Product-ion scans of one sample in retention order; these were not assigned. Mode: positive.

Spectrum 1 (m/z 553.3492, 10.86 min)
(133.0864 192)
(144.0753 180)
(166.0888 147)
(177.1112 194)
(333.1839 93)
(375.1955 82)
(377.2130 116)
(421.2390 92)
(463.2477 87)
(550.6274 124)
(551.3460 85)
(551.6329 94)
(553.3472 999)

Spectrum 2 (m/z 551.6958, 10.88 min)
(133.0860 659)
(144.0754 999)
(166.0884 569)
(177.1109 609)
(333.1891 500)
(377.2157 579)
(421.2383 751)
(441.3167 397)
(471.3303 347)

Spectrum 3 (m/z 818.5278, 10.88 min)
(117.0948 31)
(133.0858 67)
(144.0758 45)
(166.0896 79)
(177.1108 79)
(188.1040 36)
(210.1164 39)
(221.1375 35)
(333.1889 39)
(816.5493 44)
(818.5274 999)

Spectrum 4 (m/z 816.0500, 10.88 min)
(133.0855 982)
(144.0754 999)
(166.0897 674)
(177.1115 749)
(184.0734 732)
(188.0999 393)
(221.1393 585)
(232.1279 380)
(816.0406 373)

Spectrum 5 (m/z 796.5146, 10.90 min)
(133.0871 47)
(144.0757 47)
(166.0882 43)
(177.1107 52)
(188.1018 27)
(210.1158 42)
(232.1301 20)
(333.1856 20)
(377.2158 23)
(421.2386 21)
(794.0403 28)
(794.5345 26)
(796.5157 999)

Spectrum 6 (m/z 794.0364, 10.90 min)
(117.0933 191)
(133.0847 999)
(144.0770 555)
(166.0885 408)
(177.1113 588)
(184.0744 228)
(188.1013 151)
(210.1148 291)
(221.1388 198)
(265.1610 212)
(289.1603 134)
(333.1926 242)
(377.2162 330)
(421.2433 174)
(437.2308 167)
(794.0356 204)

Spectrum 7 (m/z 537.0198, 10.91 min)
(133.0883 999)
(144.0755 457)
(166.0853 726)
(177.1118 952)
(188.1016 491)
(333.1854 478)
(377.2141 832)

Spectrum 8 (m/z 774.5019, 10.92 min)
(117.0919 17)
(133.0851 47)
(134.0880 12)
(144.0763 40)
(166.0894 37)
(177.1120 48)
(178.1144 12)
(184.0734 16)
(188.1034 24)
(210.1141 19)
(221.1354 11)
(232.1280 17)
(276.1479 17)
(331.1769 20)
(333.1901 15)
(377.2147 25)
(385.3694 15)
(419.2215 13)
(421.2408 11)
(485.3420 13)
(701.3934 12)
(772.5204 16)
(774.5015 999)

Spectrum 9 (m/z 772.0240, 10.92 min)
(124.0805 168)
(133.0867 920)
(144.0751 818)
(155.0989 143)
(166.0875 959)
(175.0965 164)
(177.1105 999)
(184.0738 176)
(188.1002 381)
(201.1091 159)
(210.1175 188)
(219.1206 148)
(221.1365 205)
(232.1283 245)
(254.1430 190)
(298.1704 170)
(333.1844 155)
(336.2572 145)
(377.2142 338)
(378.2144 137)
(419.2211 219)
(421.2390 355)
(455.3368 138)
(499.3605 143)
(525.2991 134)
(701.3874 147)
(745.4138 169)
(772.0206 246)

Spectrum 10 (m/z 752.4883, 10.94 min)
(117.0920 11)
(133.0853 39)
(144.0767 39)
(166.0902 39)
(177.1114 34)
(188.1017 23)
(210.1151 16)
(221.1333 13)
(254.1412 8)
(283.2589 10)
(333.1874 27)
(336.2518 13)
(341.3343 9)
(377.2139 18)
(421.2395 16)
(701.3901 10)
(745.4080 14)
(750.0106 8)
(752.4885 999)

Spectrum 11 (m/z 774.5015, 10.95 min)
(133.0856 45)
(144.0770 50)
(166.0894 28)
(177.1111 49)
(184.0727 46)
(188.0998 45)
(232.1258 56)
(377.2122 23)
(413.2874 20)
(772.5274 20)
(774.5012 999)

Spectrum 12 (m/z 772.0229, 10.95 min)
(133.0869 740)
(144.0757 995)
(166.0912 350)
(177.1107 999)
(184.0703 469)
(188.1024 414)
(221.1364 241)
(232.1278 245)
(311.2919 243)
(333.1854 283)
(377.2143 388)

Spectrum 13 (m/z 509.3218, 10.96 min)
(509.3207 999)
(509.6548 702)

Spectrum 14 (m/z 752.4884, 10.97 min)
(133.0861 53)
(144.0768 46)
(166.0893 34)
(177.1120 27)
(184.0735 12)
(188.1019 29)
(210.1174 13)
(221.1367 10)
(333.1880 21)
(377.2138 12)
(421.2355 16)
(455.3361 10)
(471.3346 13)
(501.3459 11)
(749.5090 17)
(750.0056 15)
(750.5129 14)
(752.4884 999)

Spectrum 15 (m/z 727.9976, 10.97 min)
(117.0889 128)
(124.0768 134)
(131.0704 114)
(133.0853 999)
(144.0754 750)
(166.0879 599)
(177.1104 954)
(188.1013 404)
(199.0898 132)
(210.1147 325)
(221.1384 223)
(232.1296 259)
(254.1406 160)
(309.1874 138)
(314.2405 165)
(333.1862 216)
(375.1954 164)
(377.2119 287)
(378.2116 144)
(385.3708 118)
(419.2248 173)
(421.2383 206)
(471.3330 152)
(557.4100 121)
(701.3937 128)
(727.9916 187)

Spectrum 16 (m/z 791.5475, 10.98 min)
(184.0735 144)
(185.0731 46)
(311.2914 55)
(708.4592 65)
(708.9655 109)
(709.9656 60)
(789.5302 49)
(791.5467 999)

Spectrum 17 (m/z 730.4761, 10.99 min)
(133.0860 24)
(144.0772 32)
(166.0892 22)
(177.1115 28)
(188.1024 23)
(210.1149 12)
(221.1368 14)
(232.1305 6)
(265.1638 6)
(289.1625 7)
(333.1866 11)
(377.2116 17)
(421.2410 11)
(443.2953 7)
(513.3871 7)
(701.3786 7)
(727.9934 8)
(728.4952 22)
(730.4754 999)

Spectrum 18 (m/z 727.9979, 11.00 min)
(133.0851 999)
(134.0899 164)
(144.0753 788)
(166.0888 420)
(177.1110 524)
(178.1120 143)
(188.1021 378)
(210.1144 170)
(221.1376 276)
(232.1302 159)
(289.1623 142)
(311.2897 182)
(333.1890 196)
(336.2534 116)
(377.2140 364)
(421.2395 291)
(457.3154 120)
(465.2751 118)
(471.3325 196)
(499.3503 124)

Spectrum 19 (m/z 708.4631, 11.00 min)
(133.0854 26)
(144.0755 27)
(166.0899 27)
(177.1115 33)
(188.1020 9)
(210.1166 10)
(221.1398 7)
(287.1440 8)
(333.1848 16)
(377.2136 19)
(378.2160 9)
(419.2226 7)
(421.2397 14)
(513.3710 10)
(701.3900 10)
(705.9247 7)
(705.9769 7)
(706.4819 8)
(706.5933 7)
(708.4635 999)

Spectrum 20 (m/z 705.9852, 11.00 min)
(133.0859 889)
(134.0903 119)
(144.0758 963)
(166.0891 591)
(175.0980 127)
(177.1116 999)
(188.1010 466)
(210.1152 337)
(221.1378 245)
(232.1263 172)
(331.1696 134)
(333.1865 374)
(358.2703 111)
(377.2131 395)
(419.2215 159)
(421.2388 227)
(463.2479 135)
(465.2628 124)
(469.3472 140)
(485.3429 115)
(513.3703 115)
(701.3920 112)
(703.4978 603)

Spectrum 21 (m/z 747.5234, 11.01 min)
(144.0788 32)
(184.0744 54)
(311.2924 44)
(312.2979 38)
(708.4564 37)
(708.9655 35)
(745.5067 54)
(747.5223 999)

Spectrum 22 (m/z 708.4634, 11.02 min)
(133.0851 23)
(144.0758 30)
(166.0887 20)
(177.1115 28)
(188.1036 13)
(210.1179 7)
(221.1380 7)
(232.1285 7)
(311.2924 5)
(333.1902 9)
(377.2150 19)
(421.2402 11)
(499.3655 7)
(701.3953 6)
(704.5032 6)
(705.5013 8)
(706.4989 5)
(708.4633 999)

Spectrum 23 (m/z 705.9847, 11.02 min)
(102.0642 44)
(133.0855 280)
(134.0884 61)
(144.0758 335)
(166.0892 190)
(177.1119 353)
(188.1022 160)
(210.1163 112)
(221.1383 145)
(265.1600 41)
(287.1456 40)
(333.1869 77)
(334.1885 45)
(377.2107 159)
(419.2246 42)
(421.2379 86)
(441.3171 41)
(469.3481 48)
(471.3269 50)
(485.3401 45)
(507.2730 44)
(527.3853 47)
(529.3704 41)
(703.4962 999)

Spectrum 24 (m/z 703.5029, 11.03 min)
(117.0911 24)
(133.0854 183)
(134.0874 26)
(144.0764 118)
(146.0949 29)
(155.1002 26)
(155.1808 25)
(166.0887 111)
(175.0945 24)
(177.1117 178)
(188.1029 90)
(221.1390 88)
(254.1388 35)
(276.1547 23)
(287.1440 25)
(312.2959 24)
(314.2536 22)
(333.1898 37)
(375.1982 27)
(377.2133 61)
(419.2284 46)
(421.2352 43)
(427.2981 27)
(465.2660 23)
(701.3904 24)
(703.4949 999)

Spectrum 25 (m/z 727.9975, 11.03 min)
(133.0850 999)
(144.0754 533)
(166.0901 476)
(177.1109 773)
(221.1384 448)
(311.2930 598)
(686.9617 383)

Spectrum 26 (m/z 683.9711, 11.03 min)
(102.0703 189)
(133.0854 999)
(144.0751 667)
(166.0885 711)
(177.1117 775)
(188.1006 436)
(210.1142 261)
(221.1363 361)
(232.1281 203)
(283.2601 221)
(311.2943 329)
(333.1869 284)
(336.2612 147)
(377.2159 545)
(419.2256 165)
(421.2397 288)
(499.3570 245)
(515.3513 138)
(657.3699 227)

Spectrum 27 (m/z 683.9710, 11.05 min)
(133.0851 999)
(144.0769 623)
(166.0890 609)
(177.1108 727)
(178.1159 124)
(188.1012 293)
(210.1162 211)
(221.1394 381)
(232.1270 152)
(265.1651 123)
(283.2590 171)
(287.1465 129)
(289.1605 177)
(311.2914 202)
(333.1871 277)
(377.2130 495)
(378.2153 103)
(419.2253 103)
(421.2410 241)
(463.2475 119)
(485.3486 118)
(657.3705 135)

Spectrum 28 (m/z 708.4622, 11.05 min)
(133.0856 30)
(144.0749 38)
(166.0897 43)
(177.1104 33)
(188.1019 32)
(311.2905 23)
(377.2167 20)
(705.5015 54)
(708.4620 999)

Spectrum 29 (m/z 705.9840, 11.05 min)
(133.0865 144)
(144.0787 106)
(155.0957 57)
(166.0890 99)
(177.1101 83)
(188.1011 81)
(221.1349 75)
(377.2102 117)
(419.2185 64)
(421.2409 80)
(664.4440 73)
(703.4946 999)

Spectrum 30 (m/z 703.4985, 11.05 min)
(133.0865 78)
(144.0769 80)
(166.0902 95)
(177.1118 51)
(184.0733 49)
(664.4395 78)
(703.4950 999)

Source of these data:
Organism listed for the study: Homo sapiens
Acquired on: maXis
Material: child mattress dust
Health: no asthma
Data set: Mattress Dust
Accession: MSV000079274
